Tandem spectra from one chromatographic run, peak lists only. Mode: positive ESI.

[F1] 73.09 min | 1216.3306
strong (>30%): 552.6077 664.7325
medium (5-30%): 580.6393 608.6700 636.7013
weak (<5%): 296.3315 352.3937

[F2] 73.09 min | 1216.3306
strong (>30%): 552.8113 664.9550
medium (5-30%): 580.8400 608.8875 636.9199

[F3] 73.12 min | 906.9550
strong (>30%): 605.7415 889.1790
medium (5-30%): 521.7118 549.6437 551.6692 579.7251 606.7891 607.7764 633.8311 635.9279 663.9717 819.2109 824.2035 836.1447 840.1870 842.2281 844.0826 849.1349 850.1089 851.1318 854.1724 861.0885 862.0803 871.5850 872.2993 888.2507 890.2267 892.2668

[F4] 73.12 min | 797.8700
strong (>30%): 665.7361 666.7399
medium (5-30%): 132.1384
weak (<5%): 97.1019 109.1011 111.1173 125.0964 133.1418 475.4693

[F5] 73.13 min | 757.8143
strong (>30%): 740.0455
medium (5-30%): 281.2237 434.6879 463.6772 477.7870 505.6792 516.8162 519.7987 533.7496 547.7804 561.7751 575.8384 589.8723 603.9079 617.9578 631.9141 645.8759 674.0369 688.0732 702.0657 739.1615 741.0491
weak (<5%): 407.6661 490.6854 491.8021 517.7998 571.8473 659.8899

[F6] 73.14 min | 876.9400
strong (>30%): 577.7106 842.1588 859.1842 860.2079
medium (5-30%): 520.7385 534.7301 536.8433 575.7472 576.8214 592.8970 603.6468 824.1881 841.2687 858.2129
weak (<5%): 203.1192 519.7577 548.7346 578.7009 590.8992 605.7386 625.1748 666.0329 816.3044 819.1989 821.1421 862.1107

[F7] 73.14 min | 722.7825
strong (>30%): 356.3880 624.6432 625.6469 666.6514 703.7892
medium (5-30%): 94.1053 190.9382 203.8247 227.1301 294.1308 296.3288 297.3340 300.3267 328.3507 332.7770 338.3783 354.3715 417.9618 420.3926 449.7407 465.5182 592.6400 638.2049 668.3130

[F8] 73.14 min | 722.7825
strong (>30%): 666.8431 704.1060 704.9385 705.9052
medium (5-30%): 355.4042 484.8025 568.9338 591.0697 591.8565 592.9618 596.5312 609.8911 610.8887 617.7604 624.9030 625.7870 634.9966 660.9374 662.8842 663.7733 664.8912 667.8466 676.9059 679.3818 687.2028 691.2358 692.6240 706.8064

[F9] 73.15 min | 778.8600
strong (>30%): 171.1122 300.3263 301.3281 356.3898 371.3711
medium (5-30%): 95.9490 109.0306 124.1125 136.0749 181.1687 184.0734 203.1373 272.2912 338.3774 354.3696 357.3917 372.3785 388.0594 462.5442 493.1385 617.6078 632.4123 696.5639 759.8618

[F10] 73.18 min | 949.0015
strong (>30%): 647.8164 649.8096
medium (5-30%): 593.7975 633.7867 648.8821 675.8228 893.1187 914.1775 930.2727 931.2902 932.2610
weak (<5%): 677.9338 886.3583 896.2817

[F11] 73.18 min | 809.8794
strong (>30%): 664.7323
medium (5-30%): 146.1540

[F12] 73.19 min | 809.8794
strong (>30%): 664.9623
medium (5-30%): 665.6985

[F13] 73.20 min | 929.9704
strong (>30%): 873.1115 874.0922 911.2052 912.1969
medium (5-30%): 870.2528 872.1960 894.1428 895.3391 902.3759 913.2218
weak (<5%): 630.8763 856.1104 857.2268 884.2799 885.2408 898.2810

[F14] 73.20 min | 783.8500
strong (>30%): 666.7389
medium (5-30%): 118.1225 665.7354
weak (<5%): 664.7299

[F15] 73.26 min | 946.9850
strong (>30%): 645.8331 647.8444 675.8564 884.3326 929.2665 930.2013
medium (5-30%): 547.7652 549.6381 575.7350 577.7299 603.7212 631.9234 646.9228 648.5662 649.8521 661.8746 673.9039 689.9495 690.9679 704.0000 874.2734 883.5902 891.1991 892.0779 894.2644 911.3240 912.2395 928.2388

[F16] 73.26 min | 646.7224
strong (>30%): 647.2137

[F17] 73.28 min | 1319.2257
strong (>30%): 708.8935 1292.0405 1301.8035 1302.6851
medium (5-30%): 419.3729 654.8976 666.3008 669.7705 681.9502 707.4934 709.8930 715.8057 743.6868 759.7779 788.1415 938.0726 1049.3019 1080.2563 1104.3020 1121.2784 1123.1766 1156.4390 1244.6675 1248.5895 1260.6581 1262.7612 1277.8276 1289.7344

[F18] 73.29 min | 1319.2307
strong (>30%): 653.0393 667.0065 708.9993 1300.8188 1301.6709
medium (5-30%): 587.7737 601.9104 651.9564 653.8854 655.0016 668.0189 669.0450 680.8447 707.0453 734.9230 736.7837 740.7766 743.2114 830.2064 1134.4615 1173.7354 1203.7886 1250.1212 1259.6722 1260.6682 1261.5289 1273.7008 1283.5693

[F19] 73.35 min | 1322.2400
strong (>30%): 734.9154 736.9572 737.8712 1304.8284
medium (5-30%): 658.9131 680.9368 681.9318 682.8070 708.8509 709.9529 735.9425 738.8086 740.1092 764.3132 765.8959 855.4076 922.2791 928.5861 983.2748 999.3757 1204.7352 1206.4457 1250.6293 1262.6820 1264.5319 1265.8021 1292.9841 1303.7657

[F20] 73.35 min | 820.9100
strong (>30%): 563.6323 820.9135
medium (5-30%): 296.3316 506.5664 507.5697 534.5982 535.6010 536.6050 562.6296 564.6362 591.6640 592.6674 801.8996 802.9022
weak (<5%): 268.3002 297.3351 324.3626 325.3665 352.3943 353.3980 508.5728 511.5643 539.5949 549.6170 566.6232 567.6279 590.6605 803.9047

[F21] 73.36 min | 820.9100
strong (>30%): 564.0359 802.3621
medium (5-30%): 506.9204 507.9199 534.9789 535.9645 563.0352 592.0466 803.3114
weak (<5%): 591.0181

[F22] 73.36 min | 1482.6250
strong (>30%): 818.9050 819.9077
medium (5-30%): 664.7318 665.7358
weak (<5%): 820.9127

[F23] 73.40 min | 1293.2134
strong (>30%): 680.9634 708.8344 1275.6797
medium (5-30%): 628.8373 652.8906 681.8640 694.9247 707.0009 709.8080 736.9792 1176.5381 1233.7271 1274.8228
weak (<5%): 650.9116 711.0245 927.1870 1025.1873 1034.3545 1042.2246 1084.1741 1149.5808 1163.5046 1178.6082 1195.5334 1203.7260 1251.9282 1257.8739 1263.5626

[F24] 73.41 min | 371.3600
strong (>30%): 161.2057 162.2313 204.2548 216.2773 217.3430 234.3554 235.3933 243.3677 244.3536 245.3999 258.4135 259.3851 260.4045 261.4700 275.4974 289.4741
medium (5-30%): 329.2039

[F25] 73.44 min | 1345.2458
strong (>30%): 665.9265 666.9915 678.9900 679.9008 680.9482 1327.6506
medium (5-30%): 665.0453 681.9814 708.8931 737.6488 738.9497 739.9110 821.1813 1189.5187 1213.4774 1227.1680 1284.6957 1288.5680 1313.6235 1326.7987
weak (<5%): 667.7999 736.8753 768.9414 782.9490 927.4657 1024.6532 1273.0731 1287.5690

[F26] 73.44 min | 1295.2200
strong (>30%): 680.8397 708.8422 709.8366 735.0010 736.8738 1277.5967
medium (5-30%): 653.6849 664.7465 692.4231 706.6434 710.8734 750.1427 909.7406 957.0454 1000.4810 1043.1766 1179.7418 1201.0206 1221.5413 1234.9548 1235.6217 1236.5787 1237.5778 1251.8154 1253.1709 1259.7644 1263.5632 1267.8356

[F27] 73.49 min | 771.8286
strong (>30%): 754.0917
medium (5-30%): 393.6642 407.7182 435.7537 449.7067 463.6877 474.6975 477.7822 491.7883 502.7762 503.8480 505.7915 519.6954 547.7491 561.7889 575.8411 589.9015 618.0408 631.9700 645.9276 659.9504 674.0403 688.0664 702.1185 714.1444 716.0487 753.0897 755.0027

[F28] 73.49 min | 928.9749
strong (>30%): 910.2478 911.2128 912.1788
medium (5-30%): 617.8441 869.2617 871.3629 872.1753 873.1379 883.1981 893.2676 894.2773 897.2312
weak (<5%): 604.8684 660.9591 786.1932 855.2289 882.2214 885.3367 887.2733 896.2987 899.2804 913.1691

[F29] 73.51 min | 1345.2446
strong (>30%): 736.8788 1329.5120
medium (5-30%): 638.9778 667.0175 681.8609 683.0467 734.8964 742.2854 744.9310 762.9960 763.9569 764.7697 786.9724 985.0612 1159.6359 1176.9584 1219.8568 1249.8220 1272.3833 1273.6962 1285.9430 1287.7607 1288.6490 1289.6521 1291.6792 1315.6461 1330.4071 1338.3654

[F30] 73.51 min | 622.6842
strong (>30%): 298.3730 578.8492 604.7929
medium (5-30%): 301.0266 492.7173 534.7682 562.9904 564.6677 576.9180 605.9302

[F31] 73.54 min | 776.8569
strong (>30%): 776.8587
medium (5-30%): 272.2949 296.3311 300.3260
weak (<5%): 216.2322 254.2838 268.3001 282.3154 328.3566 356.3889 758.8486

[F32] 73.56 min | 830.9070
strong (>30%): 733.1036 813.1202 814.1814
medium (5-30%): 494.8144 546.8098 574.8732 746.9449 771.1609 773.1161 774.1904 775.1738 789.1482 795.2216 796.2081 799.1687
weak (<5%): 536.8366 562.8065 564.9852 592.9177 772.2838 781.0457 801.2000 803.1376 812.0762

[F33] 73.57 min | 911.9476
strong (>30%): 894.1974
medium (5-30%): 854.1759 856.1473 866.2052 876.2554 893.2803 895.1450
weak (<5%): 603.8843 645.9551 687.8842 772.1101 828.1315 836.1042 838.2223 842.1425 852.0927 870.3057 880.2921

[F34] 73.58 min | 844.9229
strong (>30%): 827.2015 828.2032
medium (5-30%): 532.8359 588.9514 590.9822 608.9176 659.9587 747.0088 787.1488 809.2051 813.2983 826.1554

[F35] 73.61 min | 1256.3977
strong (>30%): 694.8134 695.7870 1196.5190 1200.4373 1238.5258
medium (5-30%): 395.4452 636.2493 647.6514 652.7273 653.8213 669.7395 697.8978 1026.2124 1047.6041 1058.2271 1116.5719 1124.6125 1132.6033 1168.3047 1182.4645 1197.3563 1198.6797 1220.6599 1237.6827 1239.4623
weak (<5%): 670.6519 1190.6855 1210.6375

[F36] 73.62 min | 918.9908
strong (>30%): 594.9255 884.2134 900.2482 901.2618 902.2194
medium (5-30%): 550.8267 593.8275 595.9753 606.8943 618.9325 622.9645 651.0577 652.0487 856.1771 863.2312 866.1835 883.4292 885.0807 904.0112
weak (<5%): 591.9357 592.9471 619.8907 845.1029 861.0660 862.2120 872.3755 886.1940 887.2314

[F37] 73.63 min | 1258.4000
strong (>30%): 594.8550 664.9171 1240.6349
medium (5-30%): 556.7699 608.9165 622.8882 636.9886 650.9595 669.9116 695.8105 696.9628 697.8582 1184.6169 1198.5876 1202.4653 1215.6077 1239.9729 1241.6030
weak (<5%): 652.7948 665.7188 670.8992 678.9834 681.7141 694.9676 1203.4241 1214.3212 1222.5751 1230.4803

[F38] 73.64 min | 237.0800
strong (>30%): 116.9681 195.0361
medium (5-30%): 237.0831
weak (<5%): 134.9786

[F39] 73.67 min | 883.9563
strong (>30%): 866.1487
medium (5-30%): 771.0308 827.1567 828.0963 848.1547 865.0886 867.1099 869.3141
weak (<5%): 645.8698 786.1361 798.2322 824.2894 826.2125 838.2488 852.2889 868.2124

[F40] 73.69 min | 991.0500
strong (>30%): 592.9210 935.0724 973.2451 974.2186
medium (5-30%): 578.7307 579.7052 605.7062 606.8275 607.8478 634.8564 635.8815 662.8816 688.8973 689.8539 690.8533 691.9730 703.1166 716.9663 717.9707 734.0793 735.1025 749.0720 921.2500 931.2238 933.3512 955.3386 956.2100 972.5977

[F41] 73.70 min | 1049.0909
strong (>30%): 993.2238
medium (5-30%): 629.7419 937.1874 992.1384 1030.4253 1031.3823
weak (<5%): 948.3588 994.3428

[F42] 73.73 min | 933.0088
strong (>30%): 898.2534 915.3198 916.2430
medium (5-30%): 578.9661 594.9938 606.9410 857.9272 878.1548 880.1903 897.2900 914.4402
weak (<5%): 634.8729 870.5461 872.3439 873.2841 875.1868 877.2201 899.2941 901.1936 917.1173

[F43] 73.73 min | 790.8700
strong (>30%): 790.8753
medium (5-30%): 300.3261 534.5979 592.6747
weak (<5%): 184.0733 272.2942 282.3160 286.3100 296.3313 328.3579 338.3770 356.3885 772.8652

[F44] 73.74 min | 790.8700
strong (>30%): 592.8763 774.0361
medium (5-30%): 534.7715 605.7871 772.3153 773.1090

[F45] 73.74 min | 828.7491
strong (>30%): 811.1305
medium (5-30%): 504.6910 505.8263 560.8492 574.8596 592.8582 771.1017 785.1475 787.1605 793.1418 799.1833 810.2008 812.1813
weak (<5%): 546.8585 561.7853 576.7617 687.0436 717.1486 770.1235 772.0487 773.1129 782.0677 800.0646 801.2006

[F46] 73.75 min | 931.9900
strong (>30%): 189.0914 217.1224 300.3246 356.3916 913.9865
medium (5-30%): 97.1012 111.1183 176.0758 200.2173 212.8406 217.1581 273.2210 295.1491 314.2568 326.0620 350.3005 360.8784 362.0060 370.3654 423.7799 496.2014 544.6272 653.1238 675.2466 686.6768 691.2991 781.1048

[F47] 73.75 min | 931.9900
strong (>30%): 897.2100 913.3756 914.2670 915.2520
medium (5-30%): 217.2753 634.9329 858.1605 871.3077 872.1647 876.1816 886.2081 895.4939 896.2656
weak (<5%): 356.7361 479.6598 507.8524 536.8232 592.8925 602.9052 607.8717 632.8673 633.9795 718.9789 787.9333 874.1570 898.3790 900.3585 901.4510

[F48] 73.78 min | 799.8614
strong (>30%): 668.9999 781.9980
medium (5-30%): 435.4793 477.7358 491.7278 505.6656 517.7072 519.6780 531.8395 533.7141 547.7446 559.8090 561.8323 575.8105 589.8748 603.8780 617.8622 631.9417 645.8767 659.9509 667.9229 673.9205 687.9580 701.9661 716.0787 730.0403 744.0159 783.0947

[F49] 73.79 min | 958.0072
strong (>30%): 939.3032 940.2892
medium (5-30%): 902.1897 916.2933 922.2891 941.2573
weak (<5%): 673.8350 898.3386 899.4175 901.1663 912.2832 923.3087 925.2521 926.4100 930.2935

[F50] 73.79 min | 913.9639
strong (>30%): 896.2230
medium (5-30%): 856.1310 858.1996 878.1968 895.2402 897.2146
weak (<5%): 838.2615 854.2413 855.2207 857.0830 882.2019

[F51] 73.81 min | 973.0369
strong (>30%): 916.1729 954.2697 955.3033 956.2671
medium (5-30%): 690.9090 715.9868 716.9492 913.2836 915.2192 917.1896 937.2567 938.2728 939.2812
weak (<5%): 648.0071 649.8712 664.9617 673.9773 675.7462 688.8471 914.3365 927.3127 936.2197

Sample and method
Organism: Homo sapiens
Mass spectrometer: LTQ Orbitrap Velos
Sample: method: lipidomics LC-MS/MS positive mode, HSS T3 column, LTQ Orbitrap Velos; time: 12 h; treatment: icMERS-CoV infection; material: primary human airway epithelial cells
Title: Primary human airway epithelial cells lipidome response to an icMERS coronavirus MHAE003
